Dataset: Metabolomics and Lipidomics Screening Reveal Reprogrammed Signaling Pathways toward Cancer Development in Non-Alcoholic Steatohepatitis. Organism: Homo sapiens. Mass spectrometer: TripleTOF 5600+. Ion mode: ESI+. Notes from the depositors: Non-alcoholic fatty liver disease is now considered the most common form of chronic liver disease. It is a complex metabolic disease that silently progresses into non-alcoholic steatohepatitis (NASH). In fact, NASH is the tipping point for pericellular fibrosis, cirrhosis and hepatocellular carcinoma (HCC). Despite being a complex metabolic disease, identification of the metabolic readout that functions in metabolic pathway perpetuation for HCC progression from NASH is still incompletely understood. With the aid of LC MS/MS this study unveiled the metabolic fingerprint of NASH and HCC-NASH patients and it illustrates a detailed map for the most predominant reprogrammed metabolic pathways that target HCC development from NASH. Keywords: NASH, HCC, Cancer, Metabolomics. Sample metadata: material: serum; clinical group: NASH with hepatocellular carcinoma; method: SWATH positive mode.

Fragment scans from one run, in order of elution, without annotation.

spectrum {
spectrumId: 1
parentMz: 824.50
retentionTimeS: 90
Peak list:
1. 818.566;30
2. 810.528;27
3. 802.434;40
4. 784.445;50
5. 782.447;68
6. 780.447;49
7. 668.521;35
8. 666.526;49
9. 664.529;45
10. 662.534;31
11. 548.612;30
12. 383.114;39
13. 203.053;100
14. 191.042;37
}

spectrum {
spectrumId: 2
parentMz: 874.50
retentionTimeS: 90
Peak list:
1. 832.577;18
2. 798.421;22
3. 796.422;19
4. 794.436;21
5. 784.440;31
6. 782.445;36
7. 780.444;32
8. 778.452;19
9. 680.500;24
10. 678.519;18
11. 383.116;50
12. 219.026;19
13. 203.053;100
14. 191.041;18
}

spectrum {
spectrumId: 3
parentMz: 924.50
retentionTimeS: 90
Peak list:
1. 908.556;24
2. 800.415;39
3. 798.423;48
4. 796.425;34
5. 794.447;30
6. 792.458;28
7. 788.441;26
8. 786.439;44
9. 784.428;53
10. 782.446;40
11. 780.443;43
12. 383.115;52
13. 203.052;100
14. 191.041;25
}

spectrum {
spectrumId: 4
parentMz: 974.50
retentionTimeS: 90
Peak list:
1. 956.315;54
2. 954.331;48
3. 800.412;48
4. 798.424;64
5. 796.421;56
6. 794.445;44
7. 788.442;50
8. 786.442;57
9. 784.443;99
10. 782.445;100
11. 780.444;90
12. 778.449;55
13. 383.118;69
14. 203.052;73
}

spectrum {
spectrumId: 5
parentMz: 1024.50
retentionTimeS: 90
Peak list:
1. 1016.274;34
2. 890.541;34
3. 800.417;41
4. 798.419;47
5. 796.427;45
6. 794.433;41
7. 788.458;37
8. 786.443;59
9. 784.442;78
10. 782.445;93
11. 780.452;100
12. 778.452;48
13. 383.118;49
14. 203.054;60
}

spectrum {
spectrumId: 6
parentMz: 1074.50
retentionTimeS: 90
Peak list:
1. 1072.442;47
2. 1068.416;43
3. 1064.424;46
4. 890.555;42
5. 800.416;38
6. 798.421;55
7. 796.427;63
8. 794.451;37
9. 786.448;48
10. 784.445;96
11. 782.445;100
12. 780.452;87
13. 383.118;73
14. 203.054;74
}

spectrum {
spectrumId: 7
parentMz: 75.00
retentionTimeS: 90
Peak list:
1. 70.064;16
2. 69.044;3
3. 61.040;48
4. 60.045;45
5. 59.060;100
6. 58.065;28
}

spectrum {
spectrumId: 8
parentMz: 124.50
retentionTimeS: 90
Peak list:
1. 119.088;15
2. 118.085;100
3. 116.069;7
4. 114.064;14
5. 104.106;9
6. 84.080;10
7. 84.043;17
8. 83.059;12
9. 80.947;9
10. 70.064;55
11. 60.080;11
12. 59.071;49
13. 58.064;75
14. 56.049;12
}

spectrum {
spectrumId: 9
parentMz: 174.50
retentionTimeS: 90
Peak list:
1. 162.112;56
2. 143.118;19
3. 130.087;16
4. 118.086;100
5. 110.070;10
6. 103.037;16
7. 102.090;10
8. 85.027;18
9. 84.080;19
10. 80.947;17
11. 70.065;20
12. 60.080;13
13. 59.067;16
14. 58.065;10
}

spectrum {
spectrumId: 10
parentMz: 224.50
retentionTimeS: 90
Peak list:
1. 205.160;5
2. 205.059;12
3. 204.058;33
4. 203.053;100
5. 191.041;19
6. 158.964;5
7. 145.105;5
8. 144.102;55
9. 104.990;8
10. 96.921;5
11. 90.975;15
12. 82.943;13
13. 80.946;28
14. 61.038;5
}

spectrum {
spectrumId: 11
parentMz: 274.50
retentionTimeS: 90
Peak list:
1. 225.034;17
2. 221.020;9
3. 216.924;9
4. 204.057;14
5. 203.053;100
6. 191.042;8
7. 165.015;15
8. 160.036;12
9. 149.024;22
10. 135.003;11
11. 104.993;20
12. 90.977;12
13. 82.945;26
14. 80.948;75
}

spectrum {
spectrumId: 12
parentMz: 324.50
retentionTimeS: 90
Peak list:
1. 280.090;8
2. 216.922;18
3. 204.056;19
4. 203.052;100
5. 191.040;27
6. 164.028;8
7. 160.034;14
8. 140.902;9
9. 138.905;12
10. 136.047;9
11. 134.018;8
12. 90.975;8
13. 82.944;13
14. 80.947;34
}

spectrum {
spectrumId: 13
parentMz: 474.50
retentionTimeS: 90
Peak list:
1. 316.776;37
2. 314.778;58
3. 312.783;33
4. 258.819;34
5. 256.821;68
6. 254.826;40
7. 226.952;37
8. 218.919;32
9. 216.923;100
10. 203.053;62
11. 198.862;52
12. 196.866;51
13. 191.042;69
14. 80.948;45
}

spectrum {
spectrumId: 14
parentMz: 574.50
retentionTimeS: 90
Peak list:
1. 382.766;31
2. 374.737;46
3. 372.741;49
4. 370.740;32
5. 280.093;40
6. 258.817;55
7. 256.821;100
8. 254.823;76
9. 216.922;71
10. 206.892;44
11. 203.053;33
12. 198.862;48
13. 196.865;51
14. 191.040;80
}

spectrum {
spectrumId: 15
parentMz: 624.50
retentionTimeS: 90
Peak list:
1. 490.650;38
2. 488.657;33
3. 432.694;62
4. 430.699;56
5. 374.735;33
6. 372.739;42
7. 280.095;34
8. 258.819;49
9. 256.823;100
10. 254.825;71
11. 216.924;56
12. 203.053;68
13. 196.865;40
14. 191.041;70
}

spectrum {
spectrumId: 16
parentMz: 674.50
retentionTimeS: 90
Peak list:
1. 490.653;61
2. 488.659;56
3. 432.697;44
4. 430.699;37
5. 374.738;41
6. 372.741;47
7. 280.094;47
8. 258.820;53
9. 256.822;95
10. 254.826;62
11. 216.924;66
12. 203.053;100
13. 196.867;32
14. 191.042;99
}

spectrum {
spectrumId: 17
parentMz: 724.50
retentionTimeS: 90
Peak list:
1. 550.611;21
2. 548.610;24
3. 546.619;15
4. 432.693;21
5. 430.696;23
6. 383.119;22
7. 372.737;19
8. 280.093;19
9. 256.821;27
10. 254.825;25
11. 226.953;17
12. 216.923;36
13. 203.054;100
14. 191.041;39
}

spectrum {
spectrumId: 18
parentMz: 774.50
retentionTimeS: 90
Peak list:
1. 666.526;37
2. 664.532;40
3. 608.571;44
4. 606.574;52
5. 604.576;33
6. 550.612;28
7. 548.612;40
8. 546.618;33
9. 490.653;38
10. 488.657;36
11. 432.696;35
12. 430.700;37
13. 256.821;28
14. 203.054;100
}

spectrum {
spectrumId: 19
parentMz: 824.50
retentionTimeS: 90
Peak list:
1. 802.418;19
2. 784.444;23
3. 782.443;27
4. 780.444;23
5. 668.527;17
6. 666.527;28
7. 664.531;27
8. 662.532;22
9. 608.569;15
10. 548.610;18
11. 488.655;17
12. 383.117;52
13. 219.027;19
14. 203.053;100
}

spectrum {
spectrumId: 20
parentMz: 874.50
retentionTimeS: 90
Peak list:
1. 798.423;13
2. 794.456;12
3. 784.441;24
4. 782.445;25
5. 780.450;24
6. 778.456;16
7. 694.618;12
8. 682.495;17
9. 676.547;11
10. 490.653;12
11. 383.118;52
12. 219.027;15
13. 203.054;100
14. 191.041;12
}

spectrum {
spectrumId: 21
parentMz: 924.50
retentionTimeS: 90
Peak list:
1. 800.413;23
2. 798.418;40
3. 796.431;42
4. 794.447;24
5. 786.439;37
6. 784.442;37
7. 782.437;34
8. 780.445;29
9. 724.481;22
10. 550.606;21
11. 383.118;64
12. 219.027;21
13. 203.054;100
14. 191.041;21
}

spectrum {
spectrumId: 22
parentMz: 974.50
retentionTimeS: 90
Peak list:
1. 960.307;41
2. 958.324;39
3. 956.323;43
4. 800.417;56
5. 798.425;60
6. 796.427;48
7. 794.451;44
8. 786.444;67
9. 784.445;84
10. 782.448;100
11. 780.451;79
12. 778.444;52
13. 383.118;51
14. 203.054;87
}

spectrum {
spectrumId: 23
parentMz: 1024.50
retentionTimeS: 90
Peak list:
1. 892.547;28
2. 802.413;29
3. 800.416;39
4. 798.422;47
5. 796.424;46
6. 794.441;33
7. 788.437;28
8. 786.441;56
9. 784.442;73
10. 782.445;100
11. 780.453;80
12. 778.445;42
13. 383.117;41
14. 203.053;47
}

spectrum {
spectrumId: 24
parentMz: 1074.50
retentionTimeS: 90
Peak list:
1. 1068.400;39
2. 1066.419;58
3. 1064.400;36
4. 890.534;38
5. 798.415;49
6. 794.430;38
7. 786.435;44
8. 784.442;69
9. 782.439;88
10. 780.442;71
11. 778.450;43
12. 383.115;59
13. 203.053;100
14. 191.041;44
}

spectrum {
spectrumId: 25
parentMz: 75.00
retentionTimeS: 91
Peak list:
1. 70.065;17
2. 69.046;3
3. 61.040;44
4. 60.045;72
5. 59.060;100
6. 58.065;31
7. 56.051;3
}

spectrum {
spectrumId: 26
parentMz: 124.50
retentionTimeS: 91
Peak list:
1. 119.088;15
2. 118.085;100
3. 116.070;12
4. 114.065;20
5. 104.106;15
6. 84.080;11
7. 84.044;22
8. 83.060;15
9. 80.947;10
10. 70.065;74
11. 60.079;11
12. 59.071;53
13. 58.065;85
14. 56.050;12
}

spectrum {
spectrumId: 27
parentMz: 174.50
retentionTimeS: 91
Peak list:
1. 162.113;52
2. 143.118;15
3. 130.087;16
4. 119.089;10
5. 118.086;100
6. 110.071;10
7. 103.038;19
8. 85.028;19
9. 84.080;22
10. 80.947;15
11. 70.065;26
12. 60.080;13
13. 59.064;18
14. 58.065;10
}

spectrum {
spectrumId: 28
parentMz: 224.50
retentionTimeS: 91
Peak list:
1. 205.157;4
2. 205.061;9
3. 204.058;25
4. 203.053;100
5. 191.042;12
6. 160.036;6
7. 145.105;7
8. 144.102;53
9. 118.087;4
10. 104.991;7
11. 90.976;12
12. 82.944;9
13. 80.947;20
14. 61.038;4
}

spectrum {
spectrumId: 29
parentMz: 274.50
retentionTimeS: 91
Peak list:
1. 225.035;19
2. 221.020;8
3. 216.924;8
4. 204.057;18
5. 203.054;100
6. 191.041;9
7. 165.015;18
8. 160.036;15
9. 149.024;21
10. 135.004;11
11. 104.993;22
12. 90.977;10
13. 82.945;22
14. 80.948;66
}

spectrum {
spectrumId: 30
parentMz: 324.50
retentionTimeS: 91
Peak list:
1. 216.924;12
2. 204.058;13
3. 203.054;100
4. 191.041;27
5. 172.981;7
6. 160.036;12
7. 158.965;9
8. 140.904;7
9. 138.907;11
10. 136.049;10
11. 134.020;7
12. 90.977;9
13. 82.945;13
14. 80.948;32
}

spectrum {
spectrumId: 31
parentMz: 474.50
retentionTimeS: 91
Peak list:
1. 316.778;35
2. 314.780;53
3. 258.819;36
4. 256.822;76
5. 254.825;41
6. 226.952;35
7. 218.920;36
8. 216.924;100
9. 206.894;33
10. 203.054;55
11. 198.863;58
12. 196.865;56
13. 191.042;71
14. 80.948;45
}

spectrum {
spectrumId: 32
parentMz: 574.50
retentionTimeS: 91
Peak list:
1. 382.764;22
2. 374.736;39
3. 372.738;46
4. 370.742;25
5. 280.090;35
6. 258.817;47
7. 256.820;100
8. 254.823;41
9. 216.923;64
10. 206.893;26
11. 203.051;34
12. 198.862;44
13. 196.864;42
14. 191.039;71
}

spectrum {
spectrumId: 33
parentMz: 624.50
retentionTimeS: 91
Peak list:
1. 434.693;29
2. 432.698;55
3. 430.700;49
4. 428.704;30
5. 374.737;29
6. 280.094;34
7. 258.819;47
8. 256.822;100
9. 254.825;63
10. 216.924;54
11. 203.054;63
12. 198.863;39
13. 196.866;42
14. 191.042;66
}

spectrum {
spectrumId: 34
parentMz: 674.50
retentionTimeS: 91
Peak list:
1. 492.652;49
2. 490.658;74
3. 488.659;52
4. 432.695;37
5. 374.738;36
6. 372.740;38
7. 314.781;37
8. 280.095;36
9. 258.819;51
10. 256.823;90
11. 254.825;48
12. 216.925;50
13. 203.055;100
14. 191.042;80
}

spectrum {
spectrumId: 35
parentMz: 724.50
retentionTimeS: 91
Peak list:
1. 550.609;16
2. 548.613;27
3. 546.618;21
4. 432.695;18
5. 430.699;19
6. 428.701;13
7. 383.119;36
8. 372.742;20
9. 280.094;14
10. 256.822;20
11. 219.029;18
12. 216.924;20
13. 203.054;100
14. 191.042;24
}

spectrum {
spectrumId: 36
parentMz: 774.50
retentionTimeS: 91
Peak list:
1. 724.485;27
2. 666.531;34
3. 664.535;35
4. 662.533;26
5. 608.574;31
6. 606.575;41
7. 604.576;29
8. 548.614;32
9. 490.658;29
10. 488.656;30
11. 432.696;33
12. 430.700;31
13. 383.120;35
14. 203.054;100
}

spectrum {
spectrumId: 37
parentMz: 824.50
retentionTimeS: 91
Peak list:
1. 804.456;20
2. 784.450;24
3. 782.451;40
4. 780.444;33
5. 778.444;20
6. 668.524;23
7. 666.521;34
8. 664.525;33
9. 662.531;23
10. 548.615;24
11. 488.657;20
12. 432.695;19
13. 383.118;41
14. 203.053;100
}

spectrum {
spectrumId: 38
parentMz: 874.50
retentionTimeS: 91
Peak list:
1. 832.592;22
2. 802.457;23
3. 800.415;20
4. 798.411;28
5. 796.424;23
6. 784.444;37
7. 782.448;53
8. 780.448;44
9. 778.450;23
10. 682.501;21
11. 680.502;21
12. 383.118;61
13. 203.053;100
14. 191.042;25
}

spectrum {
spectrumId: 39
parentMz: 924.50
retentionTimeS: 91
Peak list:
1. 908.554;32
2. 802.410;32
3. 800.413;41
4. 798.425;54
5. 796.430;44
6. 794.443;35
7. 788.457;35
8. 786.446;46
9. 784.435;54
10. 782.450;47
11. 780.444;33
12. 548.608;32
13. 383.118;54
14. 203.054;100
}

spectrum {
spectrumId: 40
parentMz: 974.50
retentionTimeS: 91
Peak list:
1. 958.318;45
2. 956.316;45
3. 800.421;51
4. 798.422;50
5. 796.421;54
6. 794.432;31
7. 788.439;40
8. 786.444;45
9. 784.444;77
10. 782.451;100
11. 780.447;85
12. 778.447;47
13. 383.118;63
14. 203.054;67
}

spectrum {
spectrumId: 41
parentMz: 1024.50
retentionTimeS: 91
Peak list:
1. 1018.268;36
2. 1014.280;34
3. 1008.425;37
4. 802.408;41
5. 800.411;52
6. 798.415;57
7. 796.419;57
8. 786.440;53
9. 784.444;97
10. 782.443;100
11. 780.446;88
12. 778.445;44
13. 383.117;49
14. 203.052;62
}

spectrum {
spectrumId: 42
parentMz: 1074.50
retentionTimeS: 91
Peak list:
1. 956.317;36
2. 892.549;37
3. 890.540;39
4. 800.443;66
5. 798.408;58
6. 796.421;65
7. 786.436;57
8. 784.438;100
9. 782.444;100
10. 780.450;98
11. 778.444;55
12. 383.114;59
13. 203.052;78
14. 191.041;39
}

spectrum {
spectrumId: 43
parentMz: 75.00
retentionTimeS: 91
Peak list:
1. 70.064;17
2. 69.035;5
3. 62.041;5
4. 61.038;44
5. 60.043;79
6. 59.861;5
7. 59.059;100
8. 58.882;3
9. 58.064;39
10. 53.002;3
}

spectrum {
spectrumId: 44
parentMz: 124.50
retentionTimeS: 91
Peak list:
1. 119.088;18
2. 118.085;100
3. 116.069;11
4. 114.065;14
5. 104.106;9
6. 84.080;10
7. 84.044;19
8. 83.060;12
9. 70.064;68
10. 60.079;8
11. 60.044;9
12. 59.071;42
13. 58.064;76
14. 56.049;13
}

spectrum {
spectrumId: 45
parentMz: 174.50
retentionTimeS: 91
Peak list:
1. 163.117;8
2. 162.114;50
3. 143.119;15
4. 130.088;14
5. 118.087;100
6. 110.072;8
7. 103.040;16
8. 85.029;46
9. 84.082;13
10. 80.948;15
11. 70.066;23
12. 60.081;12
13. 59.067;14
14. 58.065;9
}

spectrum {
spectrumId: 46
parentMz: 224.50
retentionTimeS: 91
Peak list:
1. 205.158;6
2. 205.058;9
3. 204.057;36
4. 203.052;100
5. 191.039;13
6. 187.060;5
7. 158.966;5
8. 145.103;7
9. 144.101;65
10. 104.991;8
11. 90.976;15
12. 82.945;10
13. 80.947;29
14. 61.040;4
}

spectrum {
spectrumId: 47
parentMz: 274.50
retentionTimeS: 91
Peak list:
1. 225.035;17
2. 221.020;8
3. 204.058;20
4. 203.053;100
5. 191.040;7
6. 165.014;14
7. 160.035;15
8. 149.023;20
9. 138.906;7
10. 135.002;10
11. 104.992;19
12. 90.976;9
13. 82.945;24
14. 80.947;73
}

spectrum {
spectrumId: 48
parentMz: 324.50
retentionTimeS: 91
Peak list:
1. 280.093;7
2. 216.923;15
3. 206.895;7
4. 204.057;12
5. 203.053;100
6. 191.041;28
7. 160.036;12
8. 140.904;8
9. 138.907;14
10. 136.048;13
11. 134.020;7
12. 90.976;8
13. 82.945;15
14. 80.948;42
}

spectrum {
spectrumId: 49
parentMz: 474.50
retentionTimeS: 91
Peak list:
1. 316.779;48
2. 314.782;71
3. 312.785;51
4. 258.820;41
5. 256.822;100
6. 254.826;64
7. 226.953;38
8. 218.921;37
9. 216.924;99
10. 203.053;81
11. 198.862;65
12. 196.866;69
13. 191.041;100
14. 80.948;61
}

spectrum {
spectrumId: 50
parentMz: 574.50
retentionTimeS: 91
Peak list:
1. 374.739;41
2. 372.740;42
3. 280.093;32
4. 264.854;23
5. 258.821;52
6. 256.823;100
7. 254.827;69
8. 216.924;54
9. 206.895;28
10. 203.054;26
11. 198.864;48
12. 196.867;36
13. 191.042;73
14. 160.035;23
}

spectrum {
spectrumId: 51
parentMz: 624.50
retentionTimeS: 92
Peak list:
1. 434.695;36
2. 432.696;50
3. 430.697;60
4. 428.700;29
5. 372.743;29
6. 280.093;31
7. 258.819;49
8. 256.821;100
9. 254.824;67
10. 216.923;46
11. 203.053;72
12. 198.862;35
13. 196.865;34
14. 191.040;64
}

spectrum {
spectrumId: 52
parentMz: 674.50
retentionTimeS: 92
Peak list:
1. 490.654;64
2. 488.657;65
3. 432.698;29
4. 430.697;33
5. 383.119;29
6. 374.737;37
7. 372.738;42
8. 314.780;30
9. 280.092;33
10. 258.819;53
11. 256.822;91
12. 216.923;50
13. 203.053;100
14. 191.041;88
}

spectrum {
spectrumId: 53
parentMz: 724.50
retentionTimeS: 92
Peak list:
1. 550.607;24
2. 548.608;23
3. 546.611;25
4. 432.696;21
5. 430.698;22
6. 383.119;32
7. 374.737;17
8. 372.739;20
9. 280.093;23
10. 256.822;25
11. 219.027;18
12. 216.923;22
13. 203.053;100
14. 191.041;29
}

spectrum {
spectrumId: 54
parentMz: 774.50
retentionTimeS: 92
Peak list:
1. 666.530;45
2. 664.534;41
3. 608.571;43
4. 606.571;47
5. 604.575;40
6. 550.613;32
7. 548.613;40
8. 546.614;30
9. 490.655;40
10. 488.660;39
11. 432.695;43
12. 430.699;38
13. 383.120;34
14. 203.054;100
}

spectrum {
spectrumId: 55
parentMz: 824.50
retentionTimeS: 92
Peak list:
1. 784.439;35
2. 782.451;38
3. 780.448;41
4. 668.530;22
5. 666.526;35
6. 664.534;33
7. 662.536;27
8. 606.567;22
9. 548.612;24
10. 546.615;21
11. 490.654;26
12. 430.696;23
13. 383.120;40
14. 203.054;100
}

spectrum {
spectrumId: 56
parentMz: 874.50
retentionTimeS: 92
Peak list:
1. 832.579;24
2. 798.422;34
3. 796.426;33
4. 794.451;23
5. 784.444;40
6. 782.446;57
7. 780.455;59
8. 778.450;32
9. 682.501;24
10. 680.505;26
11. 678.513;29
12. 383.121;55
13. 203.054;100
14. 191.042;27
}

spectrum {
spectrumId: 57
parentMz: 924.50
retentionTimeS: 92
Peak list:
1. 906.524;30
2. 804.467;34
3. 800.416;56
4. 798.418;59
5. 796.422;62
6. 794.448;32
7. 786.445;47
8. 784.442;48
9. 782.444;56
10. 780.446;41
11. 722.483;29
12. 383.117;45
13. 203.054;100
14. 191.041;31
}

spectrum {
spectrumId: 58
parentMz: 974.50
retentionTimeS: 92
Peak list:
1. 958.318;45
2. 956.319;52
3. 800.406;48
4. 798.422;64
5. 796.419;51
6. 794.433;35
7. 788.457;35
8. 786.441;59
9. 784.444;90
10. 782.448;100
11. 780.447;88
12. 778.452;52
13. 383.118;78
14. 203.053;96
}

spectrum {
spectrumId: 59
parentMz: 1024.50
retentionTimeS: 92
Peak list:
1. 1018.268;45
2. 1016.277;47
3. 1014.285;38
4. 892.538;31
5. 800.415;51
6. 798.412;56
7. 796.425;51
8. 786.445;63
9. 784.448;87
10. 782.451;100
11. 780.448;92
12. 778.448;49
13. 383.117;38
14. 203.054;45
}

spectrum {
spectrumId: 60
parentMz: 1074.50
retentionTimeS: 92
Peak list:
1. 1070.419;50
2. 1068.430;48
3. 1064.424;63
4. 892.545;38
5. 800.422;51
6. 798.418;59
7. 796.428;44
8. 786.445;48
9. 784.442;89
10. 782.451;100
11. 780.451;97
12. 778.452;53
13. 383.116;68
14. 203.053;83
}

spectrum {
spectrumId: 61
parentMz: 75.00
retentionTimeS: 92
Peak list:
1. 70.066;21
2. 61.040;44
3. 60.044;95
4. 59.060;100
5. 58.880;4
6. 58.065;34
}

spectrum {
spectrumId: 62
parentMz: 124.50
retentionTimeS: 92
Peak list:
1. 119.090;15
2. 118.086;94
3. 116.072;13
4. 114.067;20
5. 104.108;14
6. 84.044;24
7. 83.060;16
8. 80.948;10
9. 70.065;100
10. 60.080;10
11. 60.044;10
12. 59.072;53
13. 58.065;82
14. 56.049;12
}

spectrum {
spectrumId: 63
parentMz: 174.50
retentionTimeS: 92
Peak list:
1. 162.112;58
2. 143.118;16
3. 130.087;17
4. 119.089;12
5. 118.086;100
6. 110.072;9
7. 103.039;16
8. 85.028;25
9. 84.081;17
10. 80.948;14
11. 70.065;25
12. 60.081;14
13. 59.066;17
14. 58.065;10
}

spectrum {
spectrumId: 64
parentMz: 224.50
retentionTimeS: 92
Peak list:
1. 205.157;8
2. 205.056;10
3. 204.056;33
4. 203.051;100
5. 191.041;15
6. 187.057;5
7. 177.060;5
8. 145.105;7
9. 144.101;67
10. 118.085;7
11. 104.991;8
12. 90.976;15
13. 82.944;10
14. 80.947;28
}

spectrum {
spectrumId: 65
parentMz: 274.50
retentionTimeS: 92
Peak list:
1. 225.034;17
2. 221.020;7
3. 204.054;12
4. 203.051;100
5. 191.039;8
6. 165.013;15
7. 160.034;14
8. 149.023;28
9. 135.002;10
10. 104.990;18
11. 96.920;8
12. 90.975;9
13. 82.943;23
14. 80.946;72
}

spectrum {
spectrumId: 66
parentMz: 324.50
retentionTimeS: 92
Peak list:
1. 216.921;14
2. 206.891;7
3. 204.055;13
4. 203.051;100
5. 191.039;28
6. 172.978;8
7. 164.027;8
8. 160.033;13
9. 158.962;8
10. 140.902;7
11. 138.905;12
12. 136.047;10
13. 82.943;15
14. 80.946;40
}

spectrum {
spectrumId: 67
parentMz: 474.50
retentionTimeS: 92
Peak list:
1. 316.780;46
2. 314.782;74
3. 312.783;41
4. 258.819;45
5. 256.822;100
6. 254.826;57
7. 226.953;34
8. 216.924;81
9. 203.053;79
10. 198.862;74
11. 196.866;68
12. 191.041;81
13. 160.035;32
14. 80.947;57
}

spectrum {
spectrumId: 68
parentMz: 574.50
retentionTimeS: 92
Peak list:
1. 378.925;27
2. 374.735;52
3. 372.738;60
4. 370.741;24
5. 280.092;31
6. 258.816;57
7. 256.821;100
8. 254.823;45
9. 216.922;42
10. 206.893;25
11. 203.052;38
12. 198.861;54
13. 196.864;52
14. 191.039;66
}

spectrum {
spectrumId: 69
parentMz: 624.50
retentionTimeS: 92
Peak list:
1. 490.656;30
2. 434.689;26
3. 432.694;56
4. 430.697;57
5. 372.740;27
6. 280.093;31
7. 258.818;53
8. 256.823;100
9. 254.824;74
10. 216.923;38
11. 203.052;71
12. 198.862;35
13. 196.865;38
14. 191.041;65
}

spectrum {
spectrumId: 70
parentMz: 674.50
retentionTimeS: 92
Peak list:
1. 492.652;46
2. 490.652;77
3. 488.655;66
4. 432.690;32
5. 430.694;36
6. 383.118;34
7. 374.737;30
8. 372.740;36
9. 314.781;31
10. 258.818;35
11. 256.819;71
12. 254.822;41
13. 203.053;100
14. 191.040;64
}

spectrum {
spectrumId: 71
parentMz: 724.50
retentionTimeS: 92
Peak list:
1. 550.605;27
2. 548.611;30
3. 546.614;29
4. 432.695;24
5. 430.694;30
6. 383.115;30
7. 374.735;20
8. 372.736;21
9. 280.091;24
10. 256.818;30
11. 254.823;22
12. 219.025;19
13. 203.051;100
14. 191.039;34
}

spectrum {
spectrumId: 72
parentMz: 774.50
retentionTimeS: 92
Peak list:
1. 724.487;43
2. 722.484;42
3. 668.525;44
4. 666.526;57
5. 664.527;61
6. 608.565;60
7. 606.570;74
8. 604.570;48
9. 548.611;57
10. 546.609;47
11. 432.692;53
12. 430.694;49
13. 383.115;52
14. 203.051;100
}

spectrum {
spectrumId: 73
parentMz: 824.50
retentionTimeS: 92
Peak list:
1. 802.419;20
2. 786.434;19
3. 784.436;38
4. 782.448;40
5. 780.442;38
6. 668.520;26
7. 666.523;36
8. 664.533;42
9. 662.525;22
10. 548.609;24
11. 546.615;24
12. 488.653;20
13. 383.118;49
14. 203.052;100
}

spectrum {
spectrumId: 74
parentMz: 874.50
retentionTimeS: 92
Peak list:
1. 800.417;27
2. 798.428;32
3. 796.428;27
4. 784.444;38
5. 782.444;64
6. 780.449;60
7. 778.452;32
8. 684.494;22
9. 682.510;27
10. 680.499;31
11. 678.508;23
12. 383.115;63
13. 203.052;100
14. 191.039;26
}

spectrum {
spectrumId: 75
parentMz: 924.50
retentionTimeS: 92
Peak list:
1. 908.529;33
2. 800.420;53
3. 798.421;66
4. 796.431;58
5. 794.431;35
6. 786.435;62
7. 784.442;73
8. 782.443;51
9. 780.454;30
10. 726.485;29
11. 724.481;39
12. 722.485;40
13. 383.116;62
14. 203.052;100
}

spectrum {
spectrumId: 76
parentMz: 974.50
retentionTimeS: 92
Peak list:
1. 960.307;38
2. 958.299;44
3. 956.313;54
4. 800.407;40
5. 798.421;57
6. 796.424;42
7. 786.435;62
8. 784.437;71
9. 782.441;100
10. 780.448;74
11. 778.441;43
12. 666.523;25
13. 383.115;74
14. 203.051;100
}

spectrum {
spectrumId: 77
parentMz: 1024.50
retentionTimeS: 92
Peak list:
1. 802.428;21
2. 800.413;49
3. 798.416;42
4. 796.419;43
5. 794.421;29
6. 786.442;39
7. 784.444;71
8. 782.439;100
9. 780.441;74
10. 778.449;37
11. 664.530;22
12. 383.116;82
13. 219.026;29
14. 203.051;83
}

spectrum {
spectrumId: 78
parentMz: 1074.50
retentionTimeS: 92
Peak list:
1. 1072.433;31
2. 1068.425;36
3. 1064.423;45
4. 892.539;36
5. 798.411;47
6. 796.424;44
7. 794.425;32
8. 786.438;47
9. 784.437;78
10. 782.445;100
11. 780.449;90
12. 778.447;48
13. 383.116;83
14. 203.052;98
}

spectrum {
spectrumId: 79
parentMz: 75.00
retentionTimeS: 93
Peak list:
1. 72.080;3
2. 70.064;28
3. 61.038;42
4. 60.043;100
5. 59.058;93
6. 58.065;41
7. 57.056;4
8. 56.050;4
9. 55.053;5
10. 53.002;6
}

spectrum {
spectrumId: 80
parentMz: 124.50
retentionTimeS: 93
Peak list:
1. 119.089;15
2. 118.086;90
3. 116.071;13
4. 114.067;18
5. 104.107;13
6. 84.080;10
7. 84.044;23
8. 83.061;14
9. 72.081;9
10. 70.065;100
11. 60.045;11
12. 59.072;46
13. 58.065;81
14. 56.049;12
}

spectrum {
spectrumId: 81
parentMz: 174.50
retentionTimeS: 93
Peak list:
1. 163.115;11
2. 162.111;64
3. 143.118;17
4. 130.085;19
5. 118.086;100
6. 110.070;11
7. 103.038;25
8. 85.028;23
9. 84.081;23
10. 80.947;17
11. 70.065;28
12. 60.080;17
13. 59.063;17
14. 58.065;12
}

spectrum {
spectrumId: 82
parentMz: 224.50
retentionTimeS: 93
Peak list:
1. 210.120;4
2. 205.157;8
3. 205.058;7
4. 204.055;32
5. 203.051;100
6. 191.039;11
7. 158.963;5
8. 145.104;8
9. 144.101;70
10. 118.086;7
11. 104.992;6
12. 90.976;13
13. 82.945;9
14. 80.947;24
}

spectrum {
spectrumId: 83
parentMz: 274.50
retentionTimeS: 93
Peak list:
1. 225.034;16
2. 221.020;7
3. 204.056;15
4. 203.052;100
5. 191.040;9
6. 165.013;14
7. 160.034;15
8. 149.023;23
9. 135.001;10
10. 104.991;17
11. 96.920;8
12. 90.975;9
13. 82.944;22
14. 80.946;68
}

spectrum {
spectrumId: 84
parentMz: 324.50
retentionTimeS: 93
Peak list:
1. 280.093;6
2. 218.920;6
3. 216.923;11
4. 204.056;15
5. 203.052;100
6. 196.863;6
7. 191.041;23
8. 164.029;6
9. 160.034;13
10. 140.902;7
11. 138.906;12
12. 136.048;10
13. 82.943;12
14. 80.946;36
}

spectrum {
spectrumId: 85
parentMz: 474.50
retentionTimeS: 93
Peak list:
1. 318.969;27
2. 316.775;29
3. 314.780;43
4. 312.783;25
5. 258.817;28
6. 256.821;46
7. 254.825;36
8. 216.922;53
9. 203.052;100
10. 198.861;40
11. 196.864;43
12. 191.039;45
13. 160.033;22
14. 80.946;32
}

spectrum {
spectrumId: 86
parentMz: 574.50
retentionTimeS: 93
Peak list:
1. 376.733;28
2. 374.738;53
3. 372.739;57
4. 370.738;25
5. 280.095;29
6. 258.819;58
7. 256.822;100
8. 254.826;55
9. 216.923;33
10. 206.894;22
11. 203.053;29
12. 198.862;43
13. 196.864;40
14. 191.041;54
}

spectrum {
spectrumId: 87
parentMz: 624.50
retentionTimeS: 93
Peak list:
1. 434.692;34
2. 432.696;58
3. 430.699;54
4. 428.698;32
5. 372.737;28
6. 280.092;29
7. 258.818;50
8. 256.821;100
9. 254.823;74
10. 216.922;31
11. 203.053;90
12. 198.863;34
13. 196.865;33
14. 191.041;57
}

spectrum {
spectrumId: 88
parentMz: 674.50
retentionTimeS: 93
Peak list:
1. 492.650;32
2. 490.652;50
3. 488.656;46
4. 430.693;24
5. 383.113;30
6. 374.733;28
7. 372.736;31
8. 314.777;28
9. 280.091;28
10. 258.817;33
11. 256.818;67
12. 254.822;49
13. 203.050;100
14. 191.040;50
}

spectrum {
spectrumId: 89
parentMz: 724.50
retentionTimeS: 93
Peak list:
1. 550.610;15
2. 548.610;18
3. 546.617;14
4. 432.689;14
5. 430.693;19
6. 383.115;32
7. 374.734;16
8. 372.736;20
9. 280.088;12
10. 256.819;19
11. 219.025;11
12. 204.054;10
13. 203.051;100
14. 191.039;17
}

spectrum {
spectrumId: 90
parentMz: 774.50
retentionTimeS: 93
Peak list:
1. 666.522;59
2. 664.529;55
3. 608.564;57
4. 606.569;75
5. 604.569;50
6. 550.606;48
7. 548.611;58
8. 546.613;49
9. 490.652;60
10. 488.654;49
11. 432.693;50
12. 430.697;59
13. 383.116;52
14. 203.052;100
}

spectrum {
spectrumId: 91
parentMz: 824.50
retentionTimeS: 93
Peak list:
1. 802.405;43
2. 784.444;61
3. 782.441;76
4. 780.440;66
5. 778.443;42
6. 668.521;37
7. 666.528;58
8. 664.534;60
9. 662.536;48
10. 608.560;37
11. 548.610;37
12. 383.117;46
13. 203.052;100
14. 191.039;34
}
